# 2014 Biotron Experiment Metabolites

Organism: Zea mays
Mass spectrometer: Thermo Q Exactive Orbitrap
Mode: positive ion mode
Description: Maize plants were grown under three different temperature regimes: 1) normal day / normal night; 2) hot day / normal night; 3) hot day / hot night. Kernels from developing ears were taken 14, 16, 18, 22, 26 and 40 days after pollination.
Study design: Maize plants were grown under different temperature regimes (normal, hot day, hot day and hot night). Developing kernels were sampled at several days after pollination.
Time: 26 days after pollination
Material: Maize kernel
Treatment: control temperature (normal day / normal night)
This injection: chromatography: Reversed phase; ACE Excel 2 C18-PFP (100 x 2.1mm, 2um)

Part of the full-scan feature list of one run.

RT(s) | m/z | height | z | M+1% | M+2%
351 | 99.532 | 4.2e6 | - | - | -
352 | 141.959 | 3.2e6 | - | - | -
353 | 99.532 | 4.7e6 | - | - | -
355 | 99.532 | 6.3e6 | - | - | -
355 | 268.104 | 2.8e6 | 1 | 11 | 1
357 | 102.035 | 4.6e6 | - | - | -
360 | 90.527 | 1.3e7 | - | - | -
362 | 99.532 | 5.2e6 | - | - | -
362 | 102.034 | 7.2e6 | - | - | -
363 | 139.982 | 3.4e6 | - | - | -
363 | 182.985 | 2.9e6 | 1 | 5 | -
364 | 81.521 | 1.8e6 | - | - | -
365 | 102.035 | 8.4e6 | - | - | -
366 | 99.532 | 7.4e6 | - | - | -
366 | 81.521 | 1.9e6 | - | - | -
369 | 99.532 | 4.8e6 | - | - | -
369 | 98.513 | 2.8e6 | - | - | -
370 | 81.521 | 2.1e6 | - | - | -
370 | 90.527 | 1.5e7 | - | - | -
372 | 81.521 | 2.5e6 | - | - | -
372 | 102.035 | 1.2e7 | - | - | -
377 | 102.035 | 1.5e7 | - | - | -
377 | 81.521 | 2.7e6 | - | - | -
377 | 158.961 | 2.9e6 | - | - | -
377 | 99.532 | 6.1e6 | - | - | -
380 | 102.035 | 1.6e7 | 1 | 0 | -
382 | 81.521 | 3.0e6 | - | - | -
382 | 102.035 | 1.7e7 | - | - | -
382 | 166.086 | 1.1e7 | 1 | 10 | -
382 | 120.081 | 1.6e6 | 1 | 8 | -
383 | 99.532 | 5.4e6 | - | - | -
384 | 81.521 | 3.1e6 | - | - | -
385 | 90.527 | 1.5e7 | - | - | -
386 | 81.521 | 3.3e6 | - | - | -
387 | 98.513 | 4.1e6 | - | - | -
389 | 98.513 | 4.1e6 | - | - | -
389 | 99.532 | 4.5e6 | 1 | 1 | -
391 | 81.521 | 3.8e6 | - | - | -
392 | 90.527 | 1.5e7 | - | - | -
393 | 102.035 | 2.4e7 | - | - | -
395 | 81.521 | 4.0e6 | - | - | -
398 | 90.527 | 1.5e7 | 1 | 0 | -
398 | 81.521 | 4.2e6 | - | - | -
399 | 99.532 | 4.8e6 | - | - | -
401 | 90.527 | 1.5e7 | - | - | -
401 | 110.021 | 7.8e6 | - | - | -
402 | 81.521 | 4.4e6 | - | - | -
405 | 81.521 | 4.6e6 | - | - | -
405 | 158.081 | 2.2e6 | 1 | 7 | -
407 | 90.527 | 1.5e7 | - | - | -
409 | 81.521 | 4.9e6 | - | - | -
409 | 90.527 | 1.5e7 | - | - | -
412 | 102.035 | 3.4e7 | - | - | -
412 | 98.513 | 4.4e6 | - | - | -
413 | 90.527 | 1.5e7 | - | - | -
415 | 102.035 | 3.6e7 | - | - | -
416 | 81.521 | 5.3e6 | - | - | -
417 | 90.527 | 1.5e7 | - | - | -
419 | 81.521 | 5.6e6 | - | - | -
423 | 90.527 | 1.5e7 | - | - | -
424 | 90.527 | 1.5e7 | - | - | -
430 | 157.084 | 5.6e6 | 1 | 6 | -
430 | 135.102 | 3.2e6 | 1 | 6 | 1
431 | 202.565 | 1.7e6 | 2 | 17 | -
433 | 102.035 | 4.5e7 | - | - | -
435 | 90.527 | 1.4e7 | - | - | -
438 | 81.521 | 6.5e6 | - | - | -
440 | 90.527 | 1.4e7 | - | - | -
440 | 102.035 | 4.8e7 | - | - | -
441 | 90.527 | 1.4e7 | - | - | -
446 | 102.035 | 4.9e7 | - | - | -
447 | 298.097 | 1.7e6 | 1 | 11 | 4
449 | 81.521 | 7.0e6 | - | - | -
449 | 90.527 | 1.3e7 | - | - | -
452 | 81.521 | 7.1e6 | - | - | -
456 | 370.114 | 2.0e6 | 1 | 17 | 3
459 | 90.527 | 1.2e7 | - | - | -
459 | 102.035 | 5.4e7 | - | - | -
460 | 90.527 | 1.3e7 | - | - | -
460 | 81.521 | 7.4e6 | - | - | -
461 | 90.527 | 1.2e7 | - | - | -
462 | 81.521 | 7.3e6 | - | - | -
462 | 171.099 | 2.1e6 | 1 | 7 | -
464 | 208.116 | 1.3e7 | 1 | 5 | 1
464 | 191.089 | 3.2e6 | 1 | 8 | -
464 | 188.071 | 1.9e6 | 1 | 11 | -
464 | 205.097 | 7.6e6 | 1 | 11 | 1
465 | 90.527 | 1.2e7 | - | - | -
466 | 81.521 | 7.5e6 | - | - | -
466 | 145.035 | 2.6e6 | - | - | -
466 | 199.988 | 1.6e6 | 1 | 5 | -
469 | 110.021 | 1.3e7 | - | - | -
469 | 90.527 | 1.2e7 | - | - | -
472 | 338.124 | 4.5e6 | 1 | 17 | 2
472 | 522.158 | 1.6e6 | 1 | 25 | 5
473 | 290.078 | 2.4e6 | 2 | 26 | -
473 | 81.521 | 6.8e6 | - | - | -
474 | 90.526 | 1.1e7 | - | - | -
476 | 265.155 | 1.6e6 | 1 | 15 | -
476 | 90.527 | 1.1e7 | - | - | -
476 | 81.521 | 7.3e6 | - | - | -
478 | 111.021 | 3.0e6 | - | - | -
478 | 147.031 | 2.0e6 | - | - | -
478 | 90.527 | 1.2e7 | - | - | -
478 | 81.521 | 7.7e6 | - | - | -
480 | 102.035 | 5.9e7 | - | - | -
480 | 198.106 | 1.6e6 | 1 | 8 | -
483 | 90.527 | 1.1e7 | - | - | -
485 | 102.035 | 6.1e7 | - | - | -
485 | 90.527 | 1.1e7 | - | - | -
489 | 275.073 | 4.9e6 | 2 | 24 | -
490 | 492.147 | 2.5e6 | 1 | 22 | 5
491 | 90.527 | 1.0e7 | - | - | -
493 | 81.521 | 7.3e6 | - | - | -
493 | 90.527 | 1.0e7 | - | - | -
493 | 338.124 | 3.0e6 | 1 | 17 | -
493 | 229.566 | 1.7e6 | 2 | 20 | -
495 | 90.527 | 1.1e7 | 1 | 0 | -
495 | 81.521 | 7.9e6 | - | - | -
497 | 81.521 | 7.7e6 | - | - | -
497 | 90.526 | 1.0e7 | - | - | -
499 | 275.073 | 1.7e6 | 2 | 28 | -
499 | 90.527 | 1.0e7 | - | - | -
500 | 102.035 | 6.0e7 | - | - | -
500 | 81.521 | 7.7e6 | - | - | -
501 | 90.527 | 1.1e7 | - | - | -
503 | 90.527 | 1.1e7 | - | - | -
504 | 81.521 | 8.1e6 | - | - | -
504 | 110.021 | 1.4e7 | - | - | -
506 | 81.521 | 8.3e6 | - | - | -
507 | 81.521 | 8.2e6 | - | - | -
509 | 90.527 | 1.1e7 | 1 | 0 | -
510 | 81.521 | 8.0e6 | - | - | -
512 | 90.527 | 1.0e7 | - | - | -
514 | 192.066 | 2.7e6 | 1 | 12 | -
515 | 194.115 | 1.8e6 | - | - | -
516 | 102.035 | 6.5e7 | - | - | -
516 | 81.521 | 8.1e6 | - | - | -
521 | 81.521 | 8.6e6 | - | - | -
525 | 90.527 | 9.8e6 | - | - | -
526 | 102.035 | 6.7e7 | - | - | -
528 | 81.521 | 8.5e6 | - | - | -
529 | 81.521 | 8.3e6 | - | - | -
530 | 90.527 | 9.4e6 | - | - | -
533 | 102.035 | 6.7e7 | - | - | -
533 | 81.521 | 8.5e6 | - | - | -
534 | 90.527 | 9.7e6 | - | - | -
534 | 81.521 | 8.3e6 | - | - | -
534 | 102.536 | 6.0e6 | - | - | -
535 | 185.115 | 5.0e6 | 1 | 7 | 1
535 | 163.133 | 2.8e6 | 1 | 8 | -
537 | 102.035 | 6.5e7 | - | - | -
537 | 90.527 | 9.3e6 | - | - | -
537 | 81.521 | 8.6e6 | - | - | -
539 | 102.035 | 6.7e7 | - | - | -
542 | 102.035 | 6.8e7 | - | - | -
542 | 110.021 | 1.5e7 | - | - | -
542 | 81.521 | 8.5e6 | - | - | -
542 | 104.031 | 1.8e6 | - | - | -
543 | 167.013 | 6.9e6 | - | - | -
544 | 102.034 | 6.8e7 | - | - | -
545 | 90.526 | 8.7e6 | - | - | -
545 | 111.040 | 1.1e7 | - | - | -
546 | 102.035 | 6.7e7 | - | - | -
548 | 90.527 | 8.7e6 | 1 | 0 | -
548 | 81.521 | 8.3e6 | - | - | -
550 | 81.521 | 8.2e6 | - | - | -
551 | 90.527 | 8.7e6 | - | - | -
552 | 90.527 | 8.7e6 | - | - | -
552 | 81.521 | 8.0e6 | - | - | -
554 | 81.521 | 8.2e6 | - | - | -
555 | 90.527 | 8.4e6 | - | - | -
557 | 90.527 | 8.7e6 | - | - | -
557 | 81.521 | 8.3e6 | - | - | -
559 | 81.521 | 8.4e6 | - | - | -
564 | 81.521 | 8.2e6 | - | - | -
567 | 90.527 | 8.4e6 | - | - | -
569 | 102.035 | 6.7e7 | - | - | -
570 | 90.527 | 8.2e6 | - | - | -
571 | 81.521 | 8.2e6 | - | - | -
573 | 102.035 | 6.5e7 | - | - | -
575 | 81.521 | 7.9e6 | - | - | -
576 | 140.068 | 3.0e6 | - | - | -
577 | 81.521 | 7.9e6 | - | - | -
578 | 102.035 | 6.2e7 | - | - | -
580 | 81.521 | 8.0e6 | - | - | -
581 | 90.527 | 7.7e6 | - | - | -
582 | 102.035 | 6.4e7 | - | - | -
582 | 81.521 | 8.3e6 | - | - | -
584 | 81.521 | 8.0e6 | - | - | -
584 | 90.527 | 7.4e6 | 1 | 0 | -
586 | 81.521 | 7.9e6 | - | - | -
589 | 90.527 | 7.4e6 | - | - | -
592 | 81.521 | 8.0e6 | - | - | -
594 | 102.035 | 6.6e7 | - | - | -
594 | 81.521 | 7.9e6 | - | - | -
600 | 81.521 | 7.8e6 | - | - | -
600 | 90.527 | 7.1e6 | - | - | -
604 | 90.527 | 6.9e6 | - | - | -
606 | 90.527 | 7.0e6 | - | - | -
607 | 81.521 | 7.8e6 | - | - | -
608 | 102.035 | 6.5e7 | - | - | -
608 | 94.046 | 2.4e6 | - | - | -
609 | 81.521 | 7.8e6 | - | - | -
610 | 90.527 | 6.8e6 | - | - | -
613 | 81.521 | 7.5e6 | - | - | -
616 | 90.527 | 6.5e6 | - | - | -
617 | 326.232 | 4.3e6 | 1 | 18 | 2
617 | 269.128 | 1.6e6 | 2 | 31 | -
620 | 213.146 | 1.8e6 | 1 | 10 | -
622 | 90.527 | 6.4e6 | - | - | -
622 | 81.521 | 7.5e6 | - | - | -
623 | 123.049 | 2.2e6 | - | - | -
624 | 81.521 | 7.7e6 | - | - | -
628 | 81.521 | 7.1e6 | - | - | -
628 | 90.527 | 6.2e6 | - | - | -
631 | 81.521 | 7.2e6 | - | - | -
633 | 122.548 | 1.9e7 | - | - | -
633 | 81.521 | 7.5e6 | - | - | -
634 | 90.526 | 6.0e6 | - | - | -
634 | 102.035 | 6.2e7 | - | - | -
634 | 90.527 | 6.2e6 | - | - | -
635 | 81.521 | 7.3e6 | - | - | -
638 | 81.521 | 6.9e6 | - | - | -
639 | 90.527 | 6.0e6 | - | - | -
639 | 81.521 | 6.8e6 | - | - | -
640 | 110.021 | 1.2e7 | - | - | -
644 | 81.521 | 6.8e6 | - | - | -
645 | 90.527 | 5.8e6 | - | - | -
653 | 81.521 | 6.9e6 | - | - | -
653 | 333.105 | 5.7e6 | 1 | 14 | 3
654 | 101.072 | 4.5e6 | - | - | -
657 | 81.521 | 6.7e6 | - | - | -
657 | 90.527 | 5.7e6 | - | - | -
657 | 102.536 | 4.9e6 | - | - | -
659 | 90.527 | 5.4e6 | - | - | -
659 | 81.521 | 7.0e6 | - | - | -
662 | 81.521 | 6.7e6 | - | - | -
663 | 90.527 | 5.3e6 | - | - | -
665 | 101.072 | 4.7e6 | 1 | 2 | -
665 | 81.521 | 6.5e6 | - | - | -
669 | 90.527 | 5.1e6 | - | - | -
670 | 81.521 | 6.4e6 | - | - | -
670 | 101.072 | 4.8e6 | - | - | -
672 | 102.035 | 5.2e7 | - | - | -
673 | 81.521 | 6.1e6 | - | - | -
675 | 81.521 | 6.3e6 | - | - | -
676 | 90.527 | 5.0e6 | - | - | -
677 | 81.521 | 6.3e6 | - | - | -
677 | 102.035 | 5.1e7 | - | - | -
682 | 81.521 | 6.0e6 | - | - | -
685 | 101.072 | 5.2e6 | 1 | 2 | -
688 | 102.035 | 4.8e7 | - | - | -
688 | 81.521 | 5.6e6 | - | - | -
688 | 101.072 | 5.3e6 | 1 | 2 | -
691 | 102.035 | 4.7e7 | - | - | -
692 | 81.521 | 5.5e6 | - | - | -
692 | 102.035 | 4.6e7 | - | - | -
695 | 101.072 | 5.5e6 | - | - | -
696 | 81.521 | 5.4e6 | - | - | -
697 | 102.035 | 4.4e7 | - | - | -
698 | 101.072 | 5.4e6 | - | - | -
698 | 81.521 | 5.3e6 | - | - | -
699 | 81.521 | 5.3e6 | - | - | -
699 | 101.072 | 5.4e6 | - | - | -
700 | 90.527 | 4.1e6 | - | - | -
701 | 102.035 | 4.3e7 | - | - | -
702 | 101.072 | 5.5e6 | - | - | -
703 | 102.035 | 4.2e7 | - | - | -
706 | 101.072 | 5.7e6 | - | - | -
707 | 102.035 | 4.0e7 | - | - | -
707 | 101.072 | 5.7e6 | - | - | -
710 | 102.035 | 4.1e7 | - | - | -
713 | 101.072 | 5.9e6 | 1 | 2 | -
716 | 101.072 | 6.0e6 | - | - | -
717 | 102.035 | 3.8e7 | - | - | -
718 | 81.521 | 4.4e6 | - | - | -
719 | 101.072 | 6.1e6 | - | - | -
720 | 81.521 | 4.3e6 | - | - | -
722 | 102.035 | 3.7e7 | - | - | -
723 | 101.072 | 6.3e6 | - | - | -
724 | 90.527 | 3.1e6 | - | - | -
725 | 81.521 | 4.2e6 | - | - | -
726 | 102.035 | 3.5e7 | - | - | -
727 | 102.035 | 3.5e7 | - | - | -
727 | 101.072 | 6.5e6 | - | - | -
730 | 102.034 | 3.4e7 | - | - | -
730 | 81.521 | 4.0e6 | - | - | -
733 | 102.034 | 3.3e7 | - | - | -
733 | 81.521 | 3.9e6 | - | - | -
733 | 90.527 | 2.9e6 | - | - | -
736 | 102.034 | 3.2e7 | - | - | -
736 | 81.521 | 3.8e6 | - | - | -
739 | 81.521 | 3.5e6 | - | - | -
741 | 101.072 | 7.0e6 | - | - | -
741 | 81.521 | 3.6e6 | - | - | -
742 | 90.527 | 2.6e6 | - | - | -
745 | 101.072 | 7.6e6 | - | - | -
746 | 102.034 | 3.0e7 | - | - | -
746 | 90.527 | 2.4e6 | - | - | -
747 | 81.521 | 3.1e6 | - | - | -
750 | 81.521 | 3.1e6 | - | - | -
751 | 102.034 | 2.6e7 | - | - | -
752 | 90.527 | 2.3e6 | - | - | -
753 | 81.521 | 2.9e6 | - | - | -
755 | 101.072 | 7.7e6 | - | - | -
758 | 81.521 | 2.8e6 | - | - | -
761 | 81.521 | 2.6e6 | - | - | -
762 | 200.201 | 1.2e7 | 1 | 13 | 1
768 | 81.521 | 2.3e6 | - | - | -
770 | 355.284 | 2.3e6 | 1 | 20 | 3
771 | 101.072 | 8.2e6 | - | - | -
772 | 851.400 | 1.6e6 | 1 | 53 | -
773 | 415.212 | 2.5e7 | 1 | 26 | 4
773 | 432.238 | 1.2e7 | 1 | 26 | 4
773 | 460.271 | 3.7e6 | 1 | 29 | 5
773 | 268.110 | 1.7e6 | 2 | 29 | -
773 | 295.191 | 1.7e6 | - | - | -
773 | 247.597 | 1.7e6 | 1 | 5 | 2
774 | 437.194 | 1.5e7 | 1 | 27 | -
774 | 473.266 | 3.2e6 | 1 | 27 | -
775 | 453.168 | 1.7e6 | 1 | 25 | 6
778 | 102.034 | 1.7e7 | - | - | -
778 | 81.521 | 1.8e6 | - | - | -
780 | 101.072 | 8.4e6 | - | - | -
780 | 478.293 | 2.3e6 | 1 | 26 | 5
781 | 81.521 | 1.7e6 | - | - | -
782 | 102.034 | 1.6e7 | - | - | -
782 | 101.072 | 8.5e6 | - | - | -
783 | 81.521 | 1.8e6 | - | - | -
789 | 102.034 | 1.6e7 | - | - | -
790 | 478.293 | 4.3e6 | 1 | 24 | 4
790 | 101.072 | 8.9e6 | - | - | -
795 | 102.034 | 1.3e7 | - | - | -
798 | 101.072 | 8.8e6 | - | - | -
800 | 101.072 | 8.9e6 | - | - | -
802 | 520.340 | 1.3e7 | 1 | 29 | 5
802 | 101.072 | 9.0e6 | - | - | -
802 | 542.322 | 2.3e6 | 1 | 27 | 6
802 | 104.108 | 3.2e6 | - | - | -
804 | 104.108 | 3.1e6 | - | - | -
804 | 101.072 | 9.1e6 | - | - | -
806 | 101.072 | 9.2e6 | - | - | -
808 | 101.072 | 9.2e6 | - | - | -
811 | 101.072 | 9.2e6 | - | - | -
811 | 195.102 | 4.9e6 | 1 | 12 | 1
814 | 102.034 | 9.9e6 | - | - | -
815 | 454.293 | 2.9e6 | 1 | 22 | 3
815 | 101.072 | 9.6e6 | - | - | -
816 | 105.043 | 3.6e6 | - | - | -
817 | 101.072 | 9.4e6 | - | - | -
822 | 101.072 | 9.7e6 | - | - | -
825 | 101.072 | 9.5e6 | - | - | -
826 | 101.072 | 9.8e6 | - | - | -
830 | 101.072 | 9.8e6 | - | - | -
830 | 104.108 | 3.0e6 | - | - | -
830 | 497.343 | 2.6e6 | 1 | 17 | 3
830 | 518.323 | 1.6e6 | 1 | 27 | 3
831 | 101.072 | 9.8e6 | - | - | -
832 | 496.340 | 9.7e6 | - | - | -
832 | 318.241 | 1.7e6 | 1 | 19 | 2
832 | 296.259 | 1.6e6 | 1 | 19 | 2
835 | 101.072 | 9.8e6 | - | - | -
853 | 102.034 | 4.6e6 | - | - | -
869 | 101.072 | 1.1e7 | - | - | -
870 | 195.175 | 1.7e6 | 1 | 14 | -
897 | 101.071 | 1.2e7 | - | - | -
900 | 105.043 | 4.2e6 | - | - | -
901 | 110.021 | 7.4e6 | - | - | -
905 | 105.043 | 4.3e6 | - | - | -
910 | 105.043 | 4.3e6 | - | - | -
911 | 101.072 | 1.2e7 | - | - | -
915 | 716.524 | 2.8e6 | - | - | -
917 | 355.284 | 2.7e6 | 1 | 22 | 3
919 | 101.071 | 1.3e7 | - | - | -
921 | 101.071 | 1.3e7 | - | - | -
925 | 101.071 | 1.3e7 | - | - | -
930 | 105.043 | 4.6e6 | - | - | -
934 | 101.071 | 1.3e7 | - | - | -
938 | 101.072 | 1.3e7 | - | - | -
941 | 110.020 | 6.5e6 | - | - | -
941 | 101.072 | 1.4e7 | - | - | -
944 | 101.072 | 1.4e7 | - | - | -
948 | 101.071 | 1.4e7 | - | - | -
949 | 105.043 | 4.7e6 | - | - | -
951 | 101.072 | 1.4e7 | - | - | -
953 | 101.071 | 1.4e7 | - | - | -
956 | 617.515 | 1.9e6 | - | - | -
957 | 101.071 | 1.3e7 | - | - | -
960 | 101.071 | 1.4e7 | - | - | -
962 | 786.603 | 1.5e7 | 1 | 48 | 14
964 | 101.071 | 1.4e7 | - | - | -
966 | 615.497 | 2.9e6 | 1 | 46 | -
970 | 101.071 | 1.4e7 | - | - | -
976 | 101.071 | 1.4e7 | - | - | -
976 | 105.043 | 4.9e6 | - | - | -
977 | 110.020 | 5.0e6 | - | - | -
978 | 101.071 | 1.4e7 | - | - | -
984 | 282.279 | 3.7e6 | 1 | 18 | 2
985 | 808.585 | 4.3e6 | 1 | 50 | 16
